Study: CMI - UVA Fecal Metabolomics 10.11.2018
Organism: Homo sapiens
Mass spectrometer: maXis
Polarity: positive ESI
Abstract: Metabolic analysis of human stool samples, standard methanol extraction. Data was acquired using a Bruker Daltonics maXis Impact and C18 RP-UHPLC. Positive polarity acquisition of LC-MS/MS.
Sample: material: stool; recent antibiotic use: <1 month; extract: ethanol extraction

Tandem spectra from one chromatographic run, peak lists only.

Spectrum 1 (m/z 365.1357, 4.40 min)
79.0536; 11 | 83.0848; 7 | 85.0287; 16 | 93.0684; 6 | 117.0506; 10 | 119.0503; 7 | 121.0894; 8 | 125.0597; 11 | 147.1181; 10 | 169.1100; 6 | 194.1243; 7 | 198.0513; 7 | 227.0958; 6 | 236.1297; 7 | 237.1544; 7 | 250.1164; 7 | 293.2000; 7 | 332.1301; 8 | 349.2471; 6 | 350.1798; 6 | 350.3000; 6 | 365.1380; 100

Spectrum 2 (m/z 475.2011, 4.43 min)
105.0342; 63 | 117.0902; 19 | 121.0957; 7 | 149.0243; 20 | 149.0593; 100 | 150.0644; 11 | 151.1101; 9 | 161.0392; 17 | 163.0763; 71 | 171.1001; 13 | 193.0458; 8 | 193.0874; 8 | 194.0924; 7 | 201.1243; 7 | 245.1399; 9 | 261.1020; 9 | 351.6637; 8 | 400.0972; 8 | 415.1971; 10 | 442.3436; 9 | 455.2938; 10 | 473.2872; 10

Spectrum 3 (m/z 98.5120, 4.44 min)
86.0068; 14 | 87.0032; 100 | 96.0068; 27

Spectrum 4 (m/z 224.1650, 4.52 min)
80.0469; 8 | 81.0981; 13 | 97.9907; 8 | 136.0680; 15 | 137.0780; 6 | 138.1339; 13 | 139.1102; 8 | 148.0758; 8 | 148.1124; 7 | 149.0235; 9 | 163.1411; 9 | 165.1667; 7 | 177.0082; 6 | 177.1069; 7 | 178.1471; 10 | 192.0527; 12 | 196.1719; 8 | 200.9647; 6 | 206.1499; 18 | 207.1425; 9 | 208.1077; 6 | 224.1683; 100

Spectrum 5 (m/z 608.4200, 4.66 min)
107.0876; 6 | 119.0846; 7 | 135.1161; 10 | 147.1149; 7 | 161.1369; 12 | 195.1389; 11 | 215.1871; 9 | 263.0987; 6 | 275.1999; 6 | 337.1072; 11 | 357.2796; 100 | 358.2853; 21 | 393.2100; 8 | 395.2244; 31 | 396.2254; 10 | 413.2389; 30 | 431.2463; 50 | 432.2484; 11 | 449.2600; 73 | 450.2600; 19 | 467.2701; 10 | 468.2698; 6

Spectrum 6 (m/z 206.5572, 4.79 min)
77.0399; 21 | 78.0419; 3 | 94.0676; 3 | 95.0480; 3 | 104.9909; 4 | 105.0338; 100 | 106.0387; 18 | 108.9712; 4 | 117.0017; 4 | 119.0368; 5 | 121.0614; 4 | 129.0717; 3 | 132.9728; 6 | 137.0121; 5 | 151.0563; 3 | 160.9943; 19 | 161.9924; 6 | 179.0014; 21 | 183.9993; 4 | 184.1956; 3 | 197.0112; 28 | 198.0175; 4

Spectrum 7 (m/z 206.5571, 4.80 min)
77.0376; 7 | 81.0324; 6 | 82.0677; 3 | 87.0446; 5 | 90.9030; 4 | 95.0511; 8 | 105.0337; 100 | 106.0364; 3 | 106.9787; 4 | 107.0791; 3 | 116.9986; 5 | 117.1485; 4 | 146.0698; 4 | 147.0788; 5 | 147.9816; 4 | 150.9812; 6 | 152.9826; 3 | 160.9883; 32 | 177.0040; 3 | 179.0038; 24 | 182.9737; 4 | 197.0097; 21

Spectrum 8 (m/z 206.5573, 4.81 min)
77.0383; 10 | 94.0641; 3 | 95.0495; 3 | 99.9945; 2 | 105.0328; 100 | 106.0368; 14 | 126.9618; 2 | 134.1051; 2 | 149.0603; 3 | 151.1228; 3 | 160.9929; 16 | 161.9984; 4 | 168.9939; 3 | 172.0885; 3 | 179.0011; 20 | 194.9994; 3 | 195.0488; 6 | 197.0132; 23 | 198.0089; 2 | 204.0539; 2

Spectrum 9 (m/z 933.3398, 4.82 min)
149.0596; 11 | 160.9903; 30 | 179.0024; 18 | 187.0069; 5 | 197.0117; 14 | 215.0222; 11 | 249.0435; 11 | 267.0550; 7 | 285.0650; 5 | 337.1026; 5 | 345.0670; 4 | 371.0820; 10 | 373.2295; 4 | 389.0930; 5 | 451.0373; 18 | 452.0473; 6 | 469.0476; 46 | 470.0517; 6 | 619.2249; 100 | 620.2295; 29 | 621.2274; 11 | 637.2384; 11

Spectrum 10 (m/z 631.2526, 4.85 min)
95.0849; 4 | 123.1178; 3 | 143.0856; 4 | 145.0613; 3 | 149.0590; 27 | 161.0267; 3 | 185.1008; 4 | 246.1856; 3 | 265.0143; 3 | 295.1861; 4 | 315.6696; 3 | 316.2000; 3 | 317.1365; 63 | 317.2121; 3 | 318.1464; 13 | 319.2239; 5 | 337.1058; 100 | 338.1118; 9 | 339.1136; 4 | 455.6756; 3 | 629.2704; 4 | 629.4276; 3

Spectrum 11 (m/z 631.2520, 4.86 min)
97.0326; 4 | 104.1062; 3 | 136.9220; 3 | 149.0618; 5 | 150.0629; 6 | 179.0092; 4 | 189.1131; 3 | 214.1645; 3 | 227.1286; 3 | 238.1655; 3 | 246.1359; 3 | 259.0912; 4 | 317.0772; 3 | 317.1383; 100 | 317.2141; 5 | 318.1352; 11 | 319.2278; 5 | 321.1896; 3 | 335.1497; 3 | 337.1053; 76 | 338.1119; 5 | 629.3619; 4

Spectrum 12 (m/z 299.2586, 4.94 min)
83.0870; 100 | 91.0528; 44 | 97.1018; 49 | 100.9928; 49 | 107.0849; 44 | 121.1006; 74 | 141.1282; 67 | 151.1478; 47 | 161.1411; 46 | 165.1282; 43 | 171.0804; 50 | 183.0268; 56 | 207.1737; 58 | 223.0235; 45 | 245.2260; 68 | 253.2504; 95 | 263.2041; 86 | 263.2400; 67 | 270.2814; 71 | 282.2831; 90 | 283.2871; 73 | 284.2043; 59

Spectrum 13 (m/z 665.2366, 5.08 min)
89.0580; 4 | 133.0877; 3 | 265.1669; 2 | 337.1045; 66 | 338.1102; 12 | 351.1214; 100 | 352.1243; 24 | 353.1235; 2

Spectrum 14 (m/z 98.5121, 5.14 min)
87.0033; 100 | 88.0223; 29 | 96.0086; 79 | 96.9266; 16

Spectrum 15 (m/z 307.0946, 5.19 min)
93.0753; 12 | 105.0341; 52 | 123.0809; 10 | 125.0674; 13 | 135.0829; 13 | 144.0819; 10 | 149.0588; 20 | 152.0067; 13 | 152.0702; 13 | 160.0759; 12 | 163.0748; 68 | 165.0925; 38 | 189.0424; 12 | 191.0638; 12 | 192.1336; 10 | 205.1631; 11 | 218.1012; 12 | 225.1247; 10 | 275.0966; 12 | 291.1987; 47 | 299.1346; 11 | 307.0983; 100

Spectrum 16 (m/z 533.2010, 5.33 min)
105.0333; 41 | 106.0376; 2 | 160.9922; 6 | 163.0753; 17 | 179.0036; 7 | 197.0118; 5 | 215.0223; 3 | 362.1288; 100 | 363.1298; 10 | 503.1356; 10 | 504.1431; 2

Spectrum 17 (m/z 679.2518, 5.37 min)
337.1053; 100 | 338.1081; 20 | 339.1145; 3 | 365.1357; 63 | 366.1391; 12 | 367.1426; 4

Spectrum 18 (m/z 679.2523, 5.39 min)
108.0438; 3 | 121.0640; 3 | 130.0666; 2 | 217.1215; 2 | 221.1357; 5 | 245.1336; 3 | 301.0985; 2 | 317.9803; 2 | 328.1946; 3 | 335.2027; 3 | 337.1050; 100 | 338.1031; 14 | 339.1054; 3 | 339.2399; 3 | 350.6839; 3 | 365.1370; 47 | 366.1404; 23 | 367.1462; 5 | 676.3206; 3 | 676.3976; 9 | 676.9049; 6 | 677.3385; 3

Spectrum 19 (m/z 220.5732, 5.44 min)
77.0403; 9 | 78.0427; 6 | 82.0371; 3 | 95.0500; 14 | 105.0329; 100 | 106.0362; 13 | 132.9734; 5 | 133.0672; 3 | 133.0870; 4 | 146.9881; 5 | 150.9837; 4 | 160.9922; 20 | 163.0767; 5 | 167.9944; 3 | 179.0000; 15 | 190.9599; 4 | 194.9766; 3 | 197.0138; 16 | 200.0604; 4 | 211.0278; 5 | 212.9849; 6 | 215.0237; 23

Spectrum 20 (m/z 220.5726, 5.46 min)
77.0382; 6 | 81.0333; 4 | 92.9930; 3 | 93.8714; 5 | 95.0508; 3 | 105.0340; 100 | 106.0371; 15 | 118.0372; 3 | 133.9829; 4 | 154.9767; 4 | 160.9937; 9 | 163.0749; 15 | 164.0817; 5 | 164.9636; 5 | 165.0219; 5 | 179.0013; 12 | 182.9671; 3 | 197.0123; 22 | 200.0611; 3 | 209.0674; 6 | 215.0213; 35 | 218.0688; 6

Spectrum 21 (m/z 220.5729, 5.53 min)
77.0374; 5 | 81.0318; 2 | 81.0693; 3 | 95.0474; 5 | 105.0327; 100 | 106.0376; 12 | 150.9835; 4 | 160.9903; 10 | 163.0765; 14 | 164.0808; 2 | 165.9870; 2 | 166.0054; 2 | 168.0086; 2 | 179.0021; 11 | 197.0115; 12 | 209.0652; 7 | 215.0237; 11

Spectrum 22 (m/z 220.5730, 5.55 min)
77.0399; 8 | 105.0327; 100 | 106.0332; 5 | 150.9842; 3 | 158.9725; 3 | 160.9905; 10 | 163.0740; 33 | 164.0740; 4 | 165.2121; 2 | 165.9889; 3 | 179.0006; 18 | 181.9708; 2 | 190.1045; 2 | 194.9944; 2 | 197.0080; 12 | 198.0135; 2 | 209.0209; 3 | 210.0656; 2 | 215.0196; 13 | 217.0324; 3

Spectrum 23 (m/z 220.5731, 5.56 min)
77.0390; 11 | 81.0307; 4 | 95.0472; 4 | 105.0337; 100 | 106.0286; 3 | 107.0869; 3 | 121.9770; 3 | 132.9742; 5 | 159.0145; 4 | 160.9609; 3 | 160.9908; 23 | 162.0025; 3 | 163.0766; 25 | 179.0033; 18 | 180.0043; 5 | 197.0133; 13 | 198.0159; 4 | 199.0049; 3 | 207.1284; 3 | 209.0602; 6 | 211.0394; 4 | 215.0221; 15

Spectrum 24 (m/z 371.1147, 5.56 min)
77.0373; 4 | 95.0492; 2 | 105.0333; 100 | 106.0368; 7 | 163.0762; 57 | 164.0792; 6 | 209.0212; 2 | 253.0159; 2 | 355.2647; 3

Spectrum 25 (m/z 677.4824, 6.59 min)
83.0850; 3 | 90.0603; 2 | 109.0986; 2 | 133.0897; 2 | 219.0368; 2 | 229.1431; 4 | 239.2348; 2 | 271.1053; 3 | 274.1095; 2 | 298.8831; 2 | 331.2030; 3 | 337.1073; 11 | 338.1098; 3 | 348.6820; 2 | 363.2544; 2 | 365.1347; 28 | 366.1406; 13 | 381.2175; 2 | 487.1729; 2 | 513.0307; 2 | 550.3940; 2 | 677.4807; 100

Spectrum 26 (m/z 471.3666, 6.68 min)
90.0630; 7 | 111.0432; 7 | 116.0398; 7 | 123.1144; 5 | 158.9761; 7 | 162.1311; 6 | 176.9891; 5 | 185.1282; 7 | 190.9982; 6 | 194.0337; 5 | 199.1523; 5 | 203.1822; 11 | 235.1635; 7 | 237.1081; 5 | 251.1226; 5 | 261.0713; 5 | 285.1674; 7 | 309.2722; 6 | 348.7035; 6 | 451.3262; 7 | 468.4037; 6 | 471.3637; 100

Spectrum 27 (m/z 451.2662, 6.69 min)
85.0998; 3 | 89.0586; 3 | 117.1093; 4 | 133.0857; 8 | 135.0824; 3 | 137.0616; 3 | 141.0982; 3 | 155.1113; 3 | 167.1002; 3 | 213.1018; 3 | 239.1479; 6 | 245.1674; 3 | 273.1837; 4 | 289.1310; 3 | 309.1566; 3 | 325.2905; 6 | 347.3358; 3 | 407.0577; 6 | 412.9370; 3 | 417.3398; 3 | 420.3531; 3 | 451.2671; 100

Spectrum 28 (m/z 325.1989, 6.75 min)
75.0241; 5 | 77.0077; 9 | 89.0594; 6 | 91.0519; 5 | 95.0106; 4 | 125.0938; 7 | 133.1042; 7 | 154.9680; 4 | 157.0892; 7 | 158.0772; 5 | 163.1507; 5 | 171.9560; 5 | 175.1025; 4 | 183.0609; 5 | 192.8757; 7 | 192.9941; 5 | 238.9237; 4 | 261.8960; 4 | 262.1941; 7 | 269.1319; 7 | 289.2893; 5 | 325.2009; 100

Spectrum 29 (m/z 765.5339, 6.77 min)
102.0684; 5 | 120.0821; 5 | 125.0009; 4 | 155.1449; 4 | 176.1212; 4 | 184.0723; 4 | 189.0310; 6 | 193.1257; 6 | 201.1482; 5 | 205.1225; 5 | 245.2392; 5 | 277.2115; 8 | 380.1823; 4 | 380.2432; 4 | 408.2680; 7 | 414.2661; 6 | 449.3067; 11 | 451.2506; 7 | 525.2897; 4 | 762.4855; 5 | 763.5266; 14 | 765.5341; 100

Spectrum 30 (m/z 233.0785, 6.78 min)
105.0340; 7 | 133.9221; 7 | 137.1122; 11 | 157.0210; 7 | 159.9679; 7 | 168.9872; 8 | 169.0869; 8 | 170.9738; 7 | 180.8949; 6 | 190.0011; 10 | 197.0113; 6 | 233.0782; 100

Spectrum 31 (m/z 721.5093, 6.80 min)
81.0732; 5 | 97.0992; 7 | 105.0342; 5 | 145.0540; 5 | 147.0249; 4 | 159.1217; 5 | 209.0972; 4 | 248.2233; 5 | 259.0451; 6 | 279.1386; 6 | 285.1485; 5 | 307.2613; 7 | 329.2283; 5 | 363.2668; 7 | 364.6731; 9 | 365.1376; 6 | 376.7722; 5 | 408.2631; 5 | 413.2292; 5 | 719.4417; 9 | 719.4819; 6 | 721.5059; 100

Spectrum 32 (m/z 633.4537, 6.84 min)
89.0586; 3 | 133.0890; 6 | 219.9970; 3 | 235.1321; 3 | 249.0498; 3 | 254.1109; 3 | 297.1765; 3 | 307.2619; 8 | 314.9827; 3 | 325.2142; 4 | 337.1014; 3 | 361.1871; 3 | 365.2666; 3 | 428.2342; 3 | 434.2629; 3 | 459.1975; 3 | 494.3925; 3 | 567.2836; 3 | 571.3377; 3 | 613.4513; 3 | 631.4523; 4 | 633.4556; 100

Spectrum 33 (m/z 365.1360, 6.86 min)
83.0119; 4 | 105.0191; 2 | 112.9871; 3 | 133.0737; 2 | 143.0050; 2 | 147.1174; 2 | 151.9421; 2 | 163.0742; 2 | 166.0726; 2 | 169.0333; 2 | 173.8951; 2 | 184.0716; 2 | 185.0423; 2 | 186.9921; 2 | 225.1705; 2 | 236.8761; 2 | 249.2009; 2 | 264.1899; 1 | 327.2350; 2 | 345.7845; 2 | 362.6713; 2 | 365.1361; 100

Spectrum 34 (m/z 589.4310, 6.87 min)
75.0253; 6 | 89.0564; 4 | 97.0985; 4 | 123.0405; 3 | 123.1151; 4 | 155.0691; 3 | 179.1782; 3 | 195.0720; 4 | 229.1926; 4 | 240.1442; 4 | 298.1645; 3 | 307.2671; 9 | 308.2616; 5 | 315.0673; 4 | 339.2187; 3 | 347.1458; 4 | 386.3306; 4 | 431.3082; 4 | 575.5083; 4 | 587.3129; 4 | 587.3677; 4 | 589.4294; 100

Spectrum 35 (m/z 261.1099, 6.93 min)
85.0994; 8 | 95.0863; 13 | 106.0339; 17 | 113.0756; 6 | 113.9957; 8 | 119.0866; 11 | 123.1158; 11 | 133.1019; 10 | 150.0781; 12 | 169.0806; 14 | 189.1603; 7 | 197.1213; 8 | 207.1332; 13 | 216.0250; 12 | 218.8351; 7 | 224.1160; 11 | 245.0332; 8 | 245.1360; 7 | 245.2534; 7 | 261.1071; 100

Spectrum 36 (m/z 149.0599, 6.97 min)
76.0248; 10 | 105.0346; 44 | 116.9759; 9 | 118.9665; 7 | 121.0291; 17 | 132.0573; 7 | 149.0573; 100

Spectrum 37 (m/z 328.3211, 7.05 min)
96.0885; 14 | 109.1020; 27 | 111.0450; 11 | 113.1410; 13 | 123.1148; 18 | 124.1187; 10 | 141.9825; 16 | 145.0214; 18 | 149.0598; 14 | 150.9800; 11 | 166.1678; 18 | 167.0382; 17 | 182.1062; 14 | 204.8634; 12 | 209.8759; 11 | 233.0303; 15 | 234.8654; 15 | 262.8875; 12 | 310.3078; 20 | 311.2918; 49 | 326.2042; 28 | 328.3188; 100

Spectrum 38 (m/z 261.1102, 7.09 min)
93.0677; 9 | 95.0852; 6 | 147.0939; 9 | 152.9847; 7 | 160.0600; 5 | 162.9814; 7 | 168.9567; 7 | 170.0564; 10 | 197.1552; 7 | 200.9822; 6 | 216.9660; 9 | 219.0012; 6 | 254.9160; 6 | 261.1067; 100

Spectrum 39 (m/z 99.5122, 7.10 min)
78.9986; 28 | 79.9999; 14 | 83.0492; 13 | 83.9965; 31 | 88.0038; 87 | 97.0102; 100

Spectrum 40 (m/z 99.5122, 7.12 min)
78.9982; 31 | 88.0047; 22 | 97.0091; 100 | 98.0090; 29

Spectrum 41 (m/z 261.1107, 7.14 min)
100.0364; 8 | 132.0644; 9 | 133.0337; 10 | 134.9755; 8 | 160.9631; 7 | 182.9925; 6 | 194.0100; 7 | 194.9500; 5 | 196.8760; 5 | 201.0449; 6 | 203.0087; 9 | 214.8733; 6 | 233.0884; 5 | 261.1109; 100

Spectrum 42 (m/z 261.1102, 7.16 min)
81.0696; 7 | 86.0985; 7 | 111.1138; 12 | 113.9502; 5 | 127.9715; 5 | 130.9612; 6 | 143.9706; 7 | 145.9873; 8 | 151.1138; 5 | 154.9535; 5 | 176.9795; 5 | 177.0115; 5 | 183.0283; 9 | 189.0677; 4 | 194.0117; 10 | 221.0779; 5 | 228.8634; 5 | 235.8938; 5 | 246.1331; 5 | 247.8376; 5 | 256.9213; 5 | 261.1109; 100

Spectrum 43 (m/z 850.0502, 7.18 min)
133.9820; 5 | 165.9428; 8 | 226.9937; 4 | 228.9120; 9 | 245.9391; 7 | 246.9150; 8 | 248.9199; 6 | 254.9693; 4 | 286.1085; 4 | 299.9273; 7 | 319.9397; 6 | 325.9893; 4 | 542.9802; 5 | 543.9733; 5 | 574.4874; 4 | 655.9693; 4 | 675.9771; 8 | 808.0016; 100 | 809.0010; 16 | 846.1899; 4 | 847.5648; 7 | 850.0538; 18

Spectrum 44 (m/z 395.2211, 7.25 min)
115.9670; 21 | 116.9715; 45 | 147.1174; 17 | 152.9986; 15 | 155.0146; 23 | 170.9928; 32 | 173.0113; 22 | 174.9908; 64 | 187.0261; 31 | 189.0067; 65 | 191.0211; 16 | 199.0005; 26 | 223.0962; 19 | 313.1718; 26 | 314.1726; 15 | 331.1772; 69 | 333.1713; 21 | 349.1885; 100 | 350.1645; 15 | 367.1994; 82 | 368.2018; 15 | 369.1930; 41

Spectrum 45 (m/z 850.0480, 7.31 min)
137.0582; 6 | 183.9526; 4 | 212.9145; 4 | 225.9311; 8 | 227.9261; 11 | 228.9114; 5 | 236.9583; 6 | 245.9344; 5 | 246.9163; 6 | 247.9343; 6 | 248.9182; 10 | 250.9135; 5 | 319.9343; 4 | 431.9590; 4 | 457.9933; 5 | 495.9586; 5 | 564.9656; 5 | 675.9910; 20 | 807.6066; 5 | 808.0034; 100 | 809.0048; 14 | 850.0573; 9

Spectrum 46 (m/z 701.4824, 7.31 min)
108.0788; 5 | 121.0616; 5 | 129.0010; 3 | 161.0590; 4 | 163.1127; 4 | 175.1482; 4 | 229.1413; 4 | 233.1197; 3 | 241.0674; 3 | 247.9356; 4 | 269.1336; 5 | 323.2950; 4 | 335.2088; 5 | 358.9328; 3 | 366.3056; 4 | 371.0482; 3 | 376.1555; 4 | 399.2387; 5 | 457.8286; 3 | 698.4163; 6 | 698.4575; 8 | 701.4832; 100

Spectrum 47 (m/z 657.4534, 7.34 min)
95.0847; 5 | 109.0630; 6 | 120.0802; 6 | 121.1022; 4 | 127.1107; 4 | 133.0800; 5 | 142.9961; 4 | 147.0818; 4 | 151.0401; 5 | 174.0977; 4 | 189.0067; 4 | 198.9762; 4 | 213.0405; 5 | 250.9949; 4 | 311.2996; 11 | 325.2107; 4 | 375.2004; 4 | 433.2079; 4 | 505.3293; 6 | 531.3835; 4 | 637.4526; 5 | 657.4575; 100

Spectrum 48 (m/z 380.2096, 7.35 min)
131.0009; 31 | 140.9860; 36 | 141.0217; 31 | 153.0210; 27 | 154.9949; 49 | 157.0148; 44 | 174.9892; 86 | 183.0437; 37 | 185.0130; 56 | 187.0295; 26 | 189.0078; 81 | 190.9996; 57 | 193.0470; 27 | 199.0075; 27 | 213.0417; 81 | 335.1590; 29 | 337.1715; 87 | 339.1808; 100 | 340.1822; 31 | 341.1805; 32 | 357.1985; 94 | 359.1936; 59

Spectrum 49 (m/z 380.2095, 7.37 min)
130.9986; 26 | 135.1165; 26 | 143.0002; 68 | 153.0193; 28 | 155.0061; 26 | 174.9896; 72 | 179.1130; 25 | 185.0100; 39 | 187.0093; 25 | 189.0072; 100 | 190.9988; 41 | 199.0006; 28 | 203.0201; 58 | 209.0779; 32 | 213.0418; 53 | 227.0602; 32 | 241.0727; 25 | 337.1550; 48 | 339.1870; 96 | 341.1771; 32 | 357.1928; 96 | 359.1810; 26

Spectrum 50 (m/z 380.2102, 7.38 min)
124.9875; 22 | 130.9981; 22 | 132.9972; 30 | 140.9884; 35 | 142.9984; 69 | 147.0109; 23 | 150.9823; 21 | 152.9982; 25 | 154.9999; 22 | 169.0179; 28 | 170.9980; 27 | 174.9883; 25 | 185.0106; 37 | 189.0047; 68 | 191.0030; 31 | 199.0261; 66 | 203.0248; 23 | 227.0548; 26 | 337.1679; 52 | 339.1844; 100 | 357.1919; 60 | 358.2005; 21

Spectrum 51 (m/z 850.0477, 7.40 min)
127.0777; 5 | 135.1183; 4 | 155.9798; 4 | 161.0301; 5 | 212.9142; 7 | 227.9229; 5 | 228.9149; 5 | 232.9203; 6 | 234.1411; 4 | 243.9385; 4 | 245.9351; 7 | 248.9152; 5 | 287.9250; 5 | 317.9308; 5 | 319.9293; 4 | 348.9788; 6 | 519.3371; 5 | 563.9662; 5 | 675.9888; 10 | 808.0011; 100 | 809.0029; 16 | 850.0373; 10

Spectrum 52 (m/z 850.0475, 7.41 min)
149.0941; 4 | 175.9898; 5 | 212.9158; 12 | 227.9283; 3 | 245.9353; 3 | 247.9016; 3 | 247.9375; 4 | 299.9274; 5 | 319.9306; 5 | 339.9413; 3 | 452.3817; 3 | 477.2304; 3 | 478.1837; 3 | 523.9374; 4 | 563.9760; 4 | 675.9788; 13 | 807.9435; 8 | 807.9999; 100 | 808.9968; 11 | 810.0281; 6 | 848.5315; 4 | 850.0473; 10

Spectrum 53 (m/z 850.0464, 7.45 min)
173.0111; 3 | 175.9866; 4 | 184.9608; 3 | 193.0860; 3 | 227.9272; 11 | 236.9624; 5 | 243.9399; 3 | 245.0254; 3 | 245.9342; 13 | 248.9138; 4 | 271.9330; 3 | 299.9235; 3 | 319.9260; 6 | 320.9094; 3 | 495.0053; 3 | 676.0010; 8 | 755.1004; 3 | 781.8525; 3 | 807.9995; 100 | 809.0066; 11 | 809.9788; 3 | 810.0235; 4

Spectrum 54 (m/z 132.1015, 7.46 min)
86.0957; 100 | 87.0984; 13 | 89.0039; 10 | 97.0133; 13 | 106.0146; 13 | 112.9571; 12 | 115.9650; 9 | 116.9715; 10 | 117.9594; 11 | 118.0222; 10 | 118.9734; 9 | 119.9543; 8 | 121.9627; 8 | 126.0442; 16 | 126.9673; 7 | 132.1005; 41

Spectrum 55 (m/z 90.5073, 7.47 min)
78.9995; 94 | 86.1091; 16 | 88.0033; 100 | 88.0467; 14

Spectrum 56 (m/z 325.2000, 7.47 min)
116.9727; 10 | 118.9640; 9 | 119.0865; 9 | 121.1044; 15 | 125.0949; 8 | 135.1156; 13 | 139.0049; 8 | 151.0680; 11 | 153.1084; 8 | 167.1429; 10 | 183.0068; 9 | 188.1113; 9 | 202.8762; 8 | 205.2009; 8 | 210.8854; 9 | 233.9016; 11 | 243.8833; 9 | 244.8830; 8 | 256.8904; 8 | 269.0359; 8 | 279.9140; 10 | 325.1972; 100

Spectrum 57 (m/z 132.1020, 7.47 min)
78.9964; 12 | 83.9969; 11 | 86.0974; 100 | 87.0992; 10 | 88.0035; 25 | 88.0855; 12 | 97.0119; 12 | 98.0061; 12 | 101.0113; 11 | 105.0689; 4 | 107.0101; 12 | 126.9522; 9 | 132.1036; 60

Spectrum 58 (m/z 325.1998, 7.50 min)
99.0460; 11 | 105.0637; 8 | 117.9883; 8 | 126.9687; 7 | 129.0869; 7 | 130.9505; 8 | 137.1372; 7 | 173.0984; 9 | 179.1399; 9 | 189.0844; 8 | 202.8334; 7 | 202.8671; 11 | 210.8824; 8 | 245.8866; 15 | 261.8960; 40 | 262.9000; 8 | 265.2549; 8 | 279.9050; 39 | 294.0186; 11 | 295.1563; 10 | 323.1400; 14 | 325.2024; 100

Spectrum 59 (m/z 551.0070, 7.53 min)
83.0841; 27 | 95.0093; 34 | 108.0848; 21 | 115.9630; 42 | 117.9592; 32 | 133.9732; 26 | 295.1563; 26 | 299.0689; 19 | 385.4667; 20 | 385.9603; 33 | 393.2871; 20 | 432.0138; 25 | 441.4640; 22 | 472.4846; 24 | 481.4922; 44 | 495.2446; 20 | 506.4827; 20 | 527.9929; 39 | 533.5496; 24 | 536.9998; 74 | 537.9944; 35 | 549.3756; 100

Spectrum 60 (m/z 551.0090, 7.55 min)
79.9038; 31 | 90.9503; 27 | 95.0095; 32 | 113.1241; 23 | 115.9631; 100 | 117.9597; 46 | 166.0291; 23 | 166.9534; 21 | 285.1393; 24 | 299.9257; 22 | 349.8580; 30 | 392.9721; 23 | 461.8625; 24 | 471.9863; 45 | 477.2556; 32 | 480.9885; 53 | 497.1484; 30 | 528.9847; 23 | 536.9980; 58 | 537.9913; 23 | 548.3640; 40 | 549.3892; 54
